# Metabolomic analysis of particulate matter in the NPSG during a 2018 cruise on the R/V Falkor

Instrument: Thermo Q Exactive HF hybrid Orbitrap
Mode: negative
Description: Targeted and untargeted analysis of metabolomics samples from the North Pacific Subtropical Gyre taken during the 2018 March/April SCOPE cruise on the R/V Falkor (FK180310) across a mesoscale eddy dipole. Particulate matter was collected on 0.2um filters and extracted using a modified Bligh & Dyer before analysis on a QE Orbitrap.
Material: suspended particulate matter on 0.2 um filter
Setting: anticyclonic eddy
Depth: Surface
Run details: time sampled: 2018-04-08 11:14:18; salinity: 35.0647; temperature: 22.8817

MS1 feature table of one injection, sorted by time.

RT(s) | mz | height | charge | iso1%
963 | 127.039 | 1.6e5 | - | -
963 | 61.010 | 1.2e5 | - | -
964 | 61.017 | 4.3e5 | - | -
964 | 60.967 | 3.4e5 | - | -
964 | 227.298 | 1.9e5 | - | -
964 | 194.930 | 1.2e5 | - | -
964 | 105.959 | 1.2e5 | - | -
966 | 73.028 | 2.0e5 | - | -
967 | 157.015 | 1.2e5 | - | -
967 | 166.054 | 1.1e5 | - | -
968 | 100.039 | 1.4e5 | - | -
968 | 117.018 | 1.3e5 | - | -
968 | 84.008 | 1.1e5 | - | -
968 | 112.936 | 1.1e5 | - | -
968 | 289.130 | 1.0e5 | - | -
968 | 193.073 | 7.8e4 | - | -
969 | 60.958 | 1.8e5 | - | -
970 | 96.056 | 1.4e5 | - | -
970 | 150.030 | 1.3e5 | - | -
970 | 201.077 | 1.1e5 | - | -
970 | 100.003 | 1.0e5 | - | -
970 | 165.077 | 8.1e4 | - | -
971 | 107.043 | 3.0e5 | - | -
972 | 80.011 | 1.4e5 | - | -
972 | 259.119 | 1.2e5 | - | -
973 | 89.023 | 1.2e5 | - | -
973 | 158.008 | 8.5e4 | - | -
974 | 98.966 | 2.7e5 | - | -
974 | 108.056 | 1.0e5 | - | -
974 | 143.070 | 9.5e4 | - | -
974 | 96.911 | 8.4e4 | - | -
975 | 61.017 | 5.2e5 | - | -
975 | 129.018 | 1.4e5 | - | -
975 | 155.071 | 1.0e5 | - | -
976 | 61.017 | 4.0e5 | - | -
976 | 60.870 | 5.5e5 | - | -
977 | 133.984 | 3.3e5 | - | -
978 | 61.036 | 1.9e5 | - | -
978 | 191.975 | 1.7e5 | - | -
978 | 156.942 | 1.6e5 | - | -
978 | 213.073 | 1.0e5 | - | -
980 | 85.028 | 1.1e5 | - | -
980 | 166.061 | 1.1e5 | - | -
981 | 113.035 | 1.2e5 | - | -
982 | 61.005 | 1.3e5 | - | -
982 | 157.015 | 1.2e5 | - | -
983 | 131.035 | 5.4e5 | - | -
983 | 121.051 | 4.6e5 | - | -
983 | 216.089 | 1.5e5 | - | -
983 | 94.913 | 1.5e5 | - | -
983 | 191.093 | 1.2e5 | - | -
983 | 184.062 | 1.1e5 | - | -
983 | 178.062 | 9.5e4 | - | -
984 | 186.078 | 2.9e5 | - | -
984 | 198.078 | 1.8e5 | - | -
984 | 133.040 | 1.3e5 | - | -
985 | 134.960 | 6.5e4 | - | -
986 | 61.009 | 1.6e5 | - | -
986 | 128.034 | 1.0e5 | - | -
988 | 60.974 | 1.5e5 | - | -
988 | 61.027 | 2.6e5 | - | -
988 | 61.009 | 1.8e5 | - | -
988 | 180.957 | 1.0e5 | - | -
989 | 60.870 | 3.3e5 | - | -
989 | 348.870 | 1.0e5 | - | -
990 | 227.302 | 1.5e5 | - | -
990 | 185.082 | 1.2e5 | - | -
990 | 92.959 | 9.2e4 | - | -
993 | 160.051 | 1.9e5 | - | -
993 | 134.960 | 6.6e4 | - | -
994 | 134.981 | 3.7e5 | - | -
994 | 61.027 | 2.6e5 | - | -
994 | 116.024 | 1.7e5 | - | -
994 | 147.029 | 1.1e5 | - | -
994 | 135.055 | 1.0e5 | - | -
994 | 289.129 | 9.3e4 | - | -
995 | 107.024 | 5.2e5 | - | -
995 | 82.029 | 5.2e5 | - | -
995 | 150.066 | 5.0e5 | - | -
995 | 157.051 | 4.7e5 | - | -
995 | 110.035 | 4.5e5 | - | -
995 | 118.040 | 4.4e5 | - | -
995 | 98.024 | 4.2e5 | - | -
995 | 159.067 | 3.9e5 | - | -
995 | 108.019 | 3.8e5 | - | -
995 | 189.078 | 3.7e5 | - | -
995 | 125.035 | 3.5e5 | - | -
995 | 177.077 | 3.2e5 | - | -
995 | 93.008 | 3.0e5 | - | -
995 | 205.072 | 2.9e5 | - | -
995 | 146.071 | 2.4e5 | - | -
995 | 146.035 | 2.4e5 | - | -
995 | 216.089 | 2.3e5 | - | -
995 | 152.046 | 2.0e5 | - | -
995 | 164.046 | 1.9e5 | - | -
995 | 133.040 | 1.6e5 | - | -
995 | 96.008 | 1.5e5 | - | -
995 | 183.067 | 1.5e5 | - | -
995 | 138.030 | 1.5e5 | - | -
995 | 228.089 | 1.4e5 | - | -
995 | 165.077 | 1.4e5 | - | -
995 | 120.019 | 1.4e5 | - | -
995 | 151.050 | 1.4e5 | - | -
995 | 95.979 | 1.1e5 | - | -
995 | 215.092 | 1.1e5 | - | -
995 | 164.082 | 1.1e5 | - | -
995 | 134.071 | 1.0e5 | - | -
995 | 143.070 | 9.9e4 | - | -
995 | 139.050 | 9.7e4 | - | -
995 | 94.029 | 9.2e4 | - | -
1000 | 60.869 | 4.9e5 | - | -
1000 | 166.054 | 1.2e5 | - | -
1001 | 60.974 | 1.6e5 | - | -
1003 | 125.899 | 1.2e5 | - | -
1004 | 100.039 | 1.2e5 | - | -
1004 | 96.910 | 8.5e4 | - | -
1006 | 147.067 | 2.6e5 | - | -
1006 | 164.046 | 1.8e5 | - | -
1006 | 133.040 | 1.8e5 | - | -
1006 | 227.298 | 1.8e5 | - | -
1006 | 123.019 | 1.4e5 | - | -
1006 | 188.057 | 1.2e5 | - | -
1006 | 110.043 | 8.3e4 | - | -
1007 | 60.967 | 4.5e5 | - | -
1007 | 133.051 | 4.3e5 | - | -
1007 | 95.024 | 4.1e5 | - | -
1007 | 172.062 | 2.0e5 | - | -
1007 | 140.046 | 1.4e5 | - | -
1007 | 135.055 | 1.3e5 | - | -
1007 | 225.089 | 7.9e4 | - | -
1008 | 134.960 | 7.6e4 | - | -
1009 | 249.970 | 1.2e5 | - | -
1010 | 108.056 | 1.1e5 | - | -
1010 | 238.949 | 8.0e4 | - | -
1011 | 80.011 | 1.1e5 | - | -
1012 | 215.092 | 9.9e4 | - | -
1012 | 60.870 | 5.2e5 | - | -
1012 | 117.018 | 1.3e5 | - | -
1013 | 61.017 | 3.7e5 | - | -
1013 | 227.302 | 1.8e5 | - | -
1013 | 61.004 | 1.5e5 | - | -
1015 | 61.027 | 2.9e5 | - | -
1015 | 60.957 | 2.0e5 | - | -
1015 | 89.013 | 1.1e5 | - | -
1017 | 138.030 | 9.3e4 | - | -
1018 | 139.050 | 1.2e5 | - | -
1018 | 100.039 | 8.9e4 | - | -
1020 | 84.008 | 1.4e5 | - | -
1020 | 96.911 | 9.2e4 | - | -
1021 | 129.091 | 1.0e5 | - | -
1021 | 231.088 | 7.9e4 | - | -
1022 | 173.104 | 1.7e5 | - | -
1022 | 60.974 | 1.6e5 | - | -
1022 | 213.149 | 9.2e4 | - | -
1023 | 185.082 | 1.6e5 | - | -
1023 | 225.004 | 1.0e5 | - | -
1023 | 220.944 | 8.6e4 | - | -
1024 | 227.297 | 1.5e5 | - | -
1024 | 60.978 | 1.2e5 | - | -
1024 | 95.979 | 9.1e4 | - | -
1024 | 165.077 | 1.1e5 | - | -
1025 | 159.067 | 4.3e5 | - | -
1025 | 187.062 | 2.9e5 | - | -
1025 | 119.024 | 2.5e5 | - | -
1025 | 135.055 | 2.1e5 | - | -
1025 | 152.046 | 2.1e5 | - | -
1025 | 133.040 | 1.9e5 | - | -
1025 | 216.089 | 1.8e5 | - | -
1025 | 139.050 | 1.6e5 | - | -
1025 | 96.008 | 1.5e5 | - | -
1025 | 173.082 | 1.5e5 | - | -
1025 | 101.023 | 1.4e5 | - | -
1025 | 110.043 | 1.3e5 | - | -
1025 | 228.089 | 1.2e5 | - | -
1025 | 94.029 | 1.1e5 | - | -
1025 | 191.057 | 1.1e5 | - | -
1025 | 210.078 | 1.0e5 | - | -
1025 | 199.062 | 1.0e5 | - | -
1027 | 66.009 | 4.3e5 | - | -
1027 | 150.030 | 1.8e5 | - | -
1027 | 140.045 | 1.4e5 | - | -
1027 | 127.050 | 1.0e5 | - | -
1027 | 87.019 | 9.6e4 | - | -
1027 | 135.030 | 8.9e4 | - | -
1027 | 135.067 | 7.3e4 | - | -
1028 | 122.035 | 5.6e5 | - | -
1028 | 99.019 | 2.6e5 | - | -
1028 | 111.019 | 1.9e5 | - | -
1028 | 69.008 | 1.6e5 | - | -
1028 | 76.987 | 1.2e5 | - | -
1028 | 143.070 | 1.1e5 | - | -
1028 | 121.028 | 1.0e5 | - | -
1028 | 98.035 | 9.9e4 | - | -
1029 | 201.077 | 1.8e5 | - | -
1029 | 172.062 | 1.8e5 | - | -
1029 | 123.019 | 1.5e5 | - | -
1029 | 100.039 | 1.4e5 | - | -
1029 | 94.004 | 1.2e5 | - | -
1029 | 289.129 | 9.4e4 | - | -
1029 | 100.003 | 7.9e4 | - | -
1029 | 147.029 | 7.9e4 | - | -
1030 | 259.119 | 1.6e5 | - | -
1031 | 61.027 | 2.6e5 | - | -
1031 | 134.071 | 1.1e5 | - | -
1031 | 193.072 | 9.6e4 | - | -
1032 | 146.035 | 2.4e5 | - | -
1032 | 60.974 | 2.0e5 | - | -
1032 | 133.059 | 1.2e5 | - | -
1032 | 85.028 | 1.2e5 | - | -
1033 | 348.870 | 1.3e5 | - | -
1033 | 157.015 | 1.3e5 | - | -
1033 | 89.023 | 9.6e4 | - | -
1034 | 96.911 | 1.1e5 | - | -
1034 | 155.999 | 1.0e5 | - | -
1034 | 198.956 | 1.0e5 | - | -
1034 | 180.957 | 9.8e4 | - | -
1035 | 346.872 | 1.4e5 | - | -
1035 | 166.054 | 1.0e5 | - | -
1035 | 61.017 | 5.1e5 | - | -
1035 | 60.957 | 2.8e5 | - | -
1035 | 135.944 | 2.6e5 | - | -
1035 | 238.892 | 1.3e5 | - | -
1037 | 215.092 | 1.4e5 | - | -
1037 | 213.073 | 9.8e4 | - | -
1038 | 94.029 | 1.5e5 | - | -
1038 | 188.057 | 1.3e5 | - | -
1038 | 89.013 | 1.2e5 | - | -
1038 | 129.018 | 1.2e5 | - | -
1038 | 210.078 | 8.1e4 | - | -
1039 | 107.024 | 4.3e5 | - | -
1040 | 61.002 | 2.6e5 | - | -
1040 | 150.030 | 1.5e5 | - | -
1040 | 219.088 | 9.5e4 | - | -
1040 | 171.138 | 7.0e4 | - | -
1041 | 134.035 | 5.2e5 | - | -
1041 | 159.067 | 4.1e5 | - | -
1041 | 171.067 | 3.9e5 | - | -
1041 | 93.008 | 3.3e5 | - | -
1041 | 149.046 | 2.4e5 | - | -
1041 | 164.046 | 2.3e5 | - | -
1041 | 119.024 | 2.0e5 | - | -
1041 | 202.073 | 1.8e5 | - | -
1041 | 161.046 | 1.7e5 | - | -
1041 | 166.061 | 1.4e5 | - | -
1041 | 191.093 | 1.4e5 | - | -
1041 | 140.045 | 1.3e5 | - | -
1041 | 135.019 | 1.2e5 | - | -
1041 | 100.003 | 1.1e5 | - | -
1041 | 164.082 | 1.1e5 | - | -
1041 | 174.974 | 8.7e4 | - | -
1042 | 96.969 | 5.2e5 | - | -
1042 | 61.009 | 1.7e5 | - | -
1043 | 60.974 | 1.9e5 | - | -
1043 | 125.899 | 1.2e5 | - | -
1043 | 107.037 | 1.1e5 | - | -
1043 | 110.024 | 9.2e4 | - | -
1044 | 61.017 | 4.5e5 | - | -
1044 | 97.065 | 8.5e4 | - | -
1045 | 60.980 | 1.5e5 | - | -
1045 | 198.078 | 1.5e5 | - | -
1046 | 61.017 | 4.9e5 | - | -
1046 | 82.040 | 4.9e5 | - | -
1046 | 107.043 | 3.6e5 | - | -
1046 | 147.067 | 3.5e5 | - | -
1046 | 69.008 | 2.1e5 | - | -
1046 | 113.035 | 2.0e5 | - | -
1046 | 123.019 | 1.9e5 | - | -
1046 | 138.030 | 1.8e5 | - | -
1046 | 61.036 | 1.7e5 | - | -
1046 | 84.008 | 1.4e5 | - | -
1046 | 94.913 | 1.2e5 | - | -
1046 | 213.073 | 1.1e5 | - | -
1046 | 128.034 | 9.2e4 | - | -
1047 | 89.023 | 1.3e5 | - | -
1052 | 147.067 | 2.9e5 | - | -
1052 | 164.046 | 2.1e5 | - | -
1052 | 156.942 | 1.2e5 | - | -
1055 | 66.009 | 5.4e5 | - | -
1055 | 124.051 | 3.9e5 | - | -
1055 | 111.055 | 3.0e5 | - | -
1055 | 138.066 | 2.9e5 | - | -
1055 | 93.033 | 2.9e5 | - | -
1055 | 111.019 | 2.8e5 | - | -
1055 | 146.035 | 2.3e5 | - | -
1055 | 150.030 | 1.9e5 | - | -
1055 | 140.046 | 1.7e5 | - | -
1055 | 96.056 | 1.6e5 | - | -
1055 | 139.050 | 1.6e5 | - | -
1055 | 210.078 | 1.5e5 | - | -
1055 | 94.029 | 1.5e5 | - | -
1055 | 193.073 | 1.5e5 | - | -
1055 | 127.050 | 1.5e5 | - | -
1055 | 184.062 | 1.2e5 | - | -
1055 | 165.077 | 1.2e5 | - | -
1055 | 348.870 | 1.2e5 | - | -
1055 | 238.949 | 1.1e5 | - | -
1055 | 177.041 | 9.8e4 | - | -
1055 | 129.091 | 9.3e4 | - | -
1055 | 110.024 | 7.7e4 | - | -
1056 | 61.027 | 2.4e5 | - | -
1056 | 87.019 | 9.7e4 | - | -
1058 | 159.067 | 5.7e5 | - | -
1058 | 157.051 | 5.6e5 | - | -
1058 | 121.051 | 5.6e5 | - | -
1058 | 171.067 | 5.4e5 | - | -
1058 | 150.066 | 5.3e5 | - | -
1058 | 162.066 | 5.2e5 | - | -
1058 | 186.078 | 4.5e5 | - | -
1058 | 175.062 | 4.4e5 | - | -
1058 | 90.009 | 3.2e5 | - | -
1058 | 172.062 | 3.0e5 | - | -
1058 | 160.051 | 3.0e5 | - | -
1058 | 119.024 | 3.0e5 | - | -
1058 | 187.062 | 2.9e5 | - | -
1058 | 190.073 | 2.6e5 | - | -
1058 | 161.046 | 2.5e5 | - | -
1058 | 166.061 | 2.4e5 | - | -
1058 | 133.040 | 2.2e5 | - | -
1058 | 185.082 | 2.2e5 | - | -
1058 | 191.057 | 2.1e5 | - | -
1058 | 94.913 | 1.9e5 | - | -
1058 | 120.019 | 1.8e5 | - | -
1058 | 228.089 | 1.6e5 | - | -
1058 | 123.019 | 1.6e5 | - | -
1058 | 108.056 | 1.6e5 | - | -
1058 | 134.071 | 1.6e5 | - | -
1058 | 191.093 | 1.5e5 | - | -
1058 | 137.940 | 1.4e5 | - | -
1058 | 174.066 | 1.4e5 | - | -
1058 | 96.911 | 1.4e5 | - | -
1058 | 158.046 | 1.3e5 | - | -
1058 | 200.058 | 1.3e5 | - | -
1058 | 176.046 | 1.2e5 | - | -
1058 | 158.072 | 7.8e4 | - | -
1059 | 114.935 | 3.0e5 | - | -
1059 | 85.028 | 1.5e5 | - | -
1059 | 259.119 | 9.9e4 | - | -
1059 | 213.149 | 1.3e5 | - | -
1061 | 97.065 | 1.3e5 | - | -
1062 | 60.870 | 4.8e5 | - | -
1063 | 289.130 | 9.3e4 | - | -
1064 | 203.093 | 1.3e5 | - | -
1066 | 151.050 | 1.1e5 | - | -
1066 | 179.057 | 8.1e4 | - | -
1067 | 60.957 | 2.6e5 | - | -
1067 | 89.013 | 1.6e5 | - | -
1068 | 60.974 | 1.5e5 | - | -
1068 | 198.078 | 1.4e5 | - | -
1068 | 110.043 | 1.2e5 | - | -
1069 | 110.035 | 2.8e5 | - | -
1069 | 67.029 | 1.2e5 | - | -
1069 | 259.119 | 1.2e5 | - | -
1069 | 80.011 | 1.1e5 | - | -
1069 | 213.149 | 1.0e5 | - | -
1069 | 171.102 | 8.9e4 | - | -
1069 | 84.027 | 8.3e4 | - | -
1070 | 134.071 | 1.7e5 | - | -
1070 | 120.019 | 1.3e5 | - | -
1070 | 213.073 | 7.9e4 | - | -
1071 | 249.970 | 1.3e5 | - | -
1072 | 61.009 | 1.6e5 | - | -
1073 | 92.959 | 8.5e4 | - | -
1073 | 149.962 | 6.9e4 | - | -
1074 | 186.078 | 3.1e5 | - | -
1074 | 152.046 | 1.8e5 | - | -
1074 | 85.028 | 1.2e5 | - | -
1074 | 166.061 | 1.2e5 | - | -
1074 | 215.092 | 1.0e5 | - | -
1074 | 110.024 | 8.6e4 | - | -
1075 | 227.300 | 1.8e5 | - | -
1075 | 94.913 | 1.2e5 | - | -
1076 | 227.297 | 1.8e5 | - | -
1076 | 138.030 | 1.3e5 | - | -
1077 | 198.956 | 9.6e4 | - | -
1078 | 61.017 | 5.5e5 | - | -
1078 | 87.019 | 9.2e4 | - | -
1079 | 190.974 | 3.8e5 | - | -
1079 | 61.027 | 2.8e5 | - | -
1080 | 90.009 | 3.2e5 | - | -
1080 | 165.077 | 1.2e5 | - | -
1080 | 213.149 | 9.4e4 | - | -
1082 | 60.973 | 1.2e5 | - | -
1082 | 96.911 | 8.8e4 | - | -
1082 | 155.999 | 8.0e4 | - | -
1082 | 103.039 | 7.9e4 | - | -
1084 | 206.952 | 2.1e5 | - | -
1084 | 188.954 | 9.5e4 | - | -
1085 | 190.073 | 2.0e5 | - | -
1085 | 201.077 | 1.5e5 | - | -
1085 | 108.056 | 1.4e5 | - | -
1085 | 100.039 | 1.4e5 | - | -
1085 | 108.038 | 1.2e5 | - | -
1085 | 188.057 | 1.1e5 | - | -
1085 | 191.057 | 1.1e5 | - | -
1085 | 119.060 | 9.0e4 | - | -
1085 | 191.093 | 7.6e4 | - | -
1087 | 117.018 | 1.0e5 | - | -
1087 | 220.944 | 1.0e5 | - | -
1088 | 123.019 | 1.1e5 | - | -
1089 | 178.061 | 1.0e5 | - | -
